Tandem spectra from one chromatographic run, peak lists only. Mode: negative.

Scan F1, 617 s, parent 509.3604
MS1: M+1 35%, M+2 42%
363.180 100

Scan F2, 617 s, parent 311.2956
126.907 53
311.295 100

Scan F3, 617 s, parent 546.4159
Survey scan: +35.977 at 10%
126.906 40
172.845 42
241.217 31
467.223 33
546.412 100

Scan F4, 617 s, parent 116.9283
116.928 100

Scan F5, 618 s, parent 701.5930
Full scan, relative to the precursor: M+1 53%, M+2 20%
312.291 9
313.297 2
641.572 100
642.574 49
643.576 13
699.419 6

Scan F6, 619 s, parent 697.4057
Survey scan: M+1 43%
236.057 96
237.059 14
312.294 5
365.341 8
367.359 5
460.337 8
564.395 5
607.368 6
621.391 21
622.391 13
653.419 17
654.407 5
697.407 100

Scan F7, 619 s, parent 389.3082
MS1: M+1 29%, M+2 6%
171.136 31
329.273 24
329.289 50
389.303 100

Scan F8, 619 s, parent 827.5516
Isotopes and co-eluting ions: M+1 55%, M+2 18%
126.905 23
255.233 91
256.237 10
281.248 100
282.254 13
458.386 8
491.321 38
493.318 5
517.339 6
519.345 7
697.399 5
755.562 25
756.552 8
756.574 11

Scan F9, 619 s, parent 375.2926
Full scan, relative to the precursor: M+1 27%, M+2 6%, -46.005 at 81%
175.041 100

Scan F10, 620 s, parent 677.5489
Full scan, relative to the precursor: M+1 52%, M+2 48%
126.905 100

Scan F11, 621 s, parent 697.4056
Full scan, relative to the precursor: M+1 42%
126.904 8
236.055 30
237.059 8
261.051 8
312.292 6
357.109 6
358.111 6
365.341 13
461.347 5
473.280 7
621.388 27
653.418 11
697.409 100

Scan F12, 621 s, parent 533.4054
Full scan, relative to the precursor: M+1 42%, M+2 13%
126.904 3
473.384 100
474.387 33
475.387 7

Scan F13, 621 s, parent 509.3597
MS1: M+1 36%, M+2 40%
126.905 100
363.183 93

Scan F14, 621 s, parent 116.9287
116.928 100

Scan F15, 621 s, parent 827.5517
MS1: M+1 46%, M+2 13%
126.904 25
143.031 7
255.233 100
256.236 24
281.249 76
282.253 14
353.231 7
473.313 8
491.323 28
492.325 8
517.325 10
517.340 13
518.348 10
755.571 21
756.576 14

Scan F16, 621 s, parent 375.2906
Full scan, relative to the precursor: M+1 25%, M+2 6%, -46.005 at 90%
221.030 100

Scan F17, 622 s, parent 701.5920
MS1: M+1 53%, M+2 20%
312.289 7
641.572 100
642.575 54
643.573 13
699.418 3

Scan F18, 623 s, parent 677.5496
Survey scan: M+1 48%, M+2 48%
126.906 100

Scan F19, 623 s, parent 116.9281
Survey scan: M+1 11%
116.929 100

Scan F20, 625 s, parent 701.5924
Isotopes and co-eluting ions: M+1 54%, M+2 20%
312.292 6
313.294 3
641.573 100
642.574 56
643.573 14

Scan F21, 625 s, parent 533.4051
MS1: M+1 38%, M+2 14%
126.906 4
473.385 100
474.387 37
475.383 9

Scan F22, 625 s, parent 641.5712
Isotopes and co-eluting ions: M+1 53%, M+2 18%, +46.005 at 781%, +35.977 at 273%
126.904 43
161.102 11
641.569 100

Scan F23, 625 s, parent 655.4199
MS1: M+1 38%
246.733 19
379.245 18
437.248 18
485.267 18
601.446 22
611.330 20
655.417 100

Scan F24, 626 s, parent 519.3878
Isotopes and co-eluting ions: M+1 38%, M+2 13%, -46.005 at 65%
126.906 6
219.087 5
457.356 4
473.386 100
474.390 40
475.376 7
475.393 6

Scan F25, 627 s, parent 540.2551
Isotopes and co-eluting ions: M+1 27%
126.905 100
172.912 5
329.232 6
389.254 8
463.272 4
479.305 8

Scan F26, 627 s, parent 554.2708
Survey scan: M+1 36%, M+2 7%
126.905 100
533.349 3
534.356 3

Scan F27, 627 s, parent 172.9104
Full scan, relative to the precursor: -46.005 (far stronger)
154.949 100

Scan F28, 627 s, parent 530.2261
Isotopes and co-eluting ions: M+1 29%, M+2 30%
126.905 100
199.170 13
473.206 9
473.384 32

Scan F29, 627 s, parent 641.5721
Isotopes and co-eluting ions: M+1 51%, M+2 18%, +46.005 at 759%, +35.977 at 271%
126.906 20
161.101 18
262.849 9
266.140 8
309.275 7
641.568 100

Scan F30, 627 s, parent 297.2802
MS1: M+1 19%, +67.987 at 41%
149.011 50
219.088 72
221.067 100
281.019 43
297.278 83

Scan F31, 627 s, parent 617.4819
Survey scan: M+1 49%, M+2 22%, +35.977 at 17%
126.905 9
217.065 8
283.263 13
311.292 9
363.185 100
364.188 27
365.182 9
471.720 8
531.373 69
532.371 38
601.451 67
602.453 53
603.450 11
617.477 40

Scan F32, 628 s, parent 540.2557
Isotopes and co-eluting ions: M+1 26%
126.905 100
389.256 19
463.276 10
479.293 6
480.313 6

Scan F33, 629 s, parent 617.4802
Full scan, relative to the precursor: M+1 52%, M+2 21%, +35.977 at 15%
363.185 100
364.186 37
365.182 21
493.259 10
531.370 92
532.375 43
533.369 17
564.365 10
601.450 67
602.456 31
603.448 12
617.481 25

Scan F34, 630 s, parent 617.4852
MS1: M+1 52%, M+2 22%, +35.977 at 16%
283.264 10
363.186 99
364.187 25
531.374 100
532.373 45
533.371 16
601.450 71
602.453 32
603.452 10
604.444 11
617.484 52

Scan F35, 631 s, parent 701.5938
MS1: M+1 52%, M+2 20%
312.289 3
641.573 100
642.575 53
642.609 2
643.576 16
699.424 3

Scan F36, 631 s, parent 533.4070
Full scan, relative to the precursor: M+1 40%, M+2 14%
126.906 2
473.342 2
473.385 100
474.387 30
475.383 7

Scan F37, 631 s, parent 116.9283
100.927 46
116.928 100

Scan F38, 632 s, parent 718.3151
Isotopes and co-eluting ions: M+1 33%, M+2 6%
126.903 12
251.022 7
252.011 9
282.281 12
282.297 8
312.291 100
313.294 22
345.995 7

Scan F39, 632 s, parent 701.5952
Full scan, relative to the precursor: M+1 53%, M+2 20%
641.572 100
642.575 51
643.578 11

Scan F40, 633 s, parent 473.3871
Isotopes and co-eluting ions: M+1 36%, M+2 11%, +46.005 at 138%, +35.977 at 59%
126.905 33
219.089 14
387.279 4
457.359 5
473.387 100

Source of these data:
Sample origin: Asparagopsis taxiformis
Mass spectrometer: Bruker timsTOF
Material: gametophyte thalli
Sampling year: 2021
Time: Fall
Sample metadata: sample source: sample; fractiontype: F'
Data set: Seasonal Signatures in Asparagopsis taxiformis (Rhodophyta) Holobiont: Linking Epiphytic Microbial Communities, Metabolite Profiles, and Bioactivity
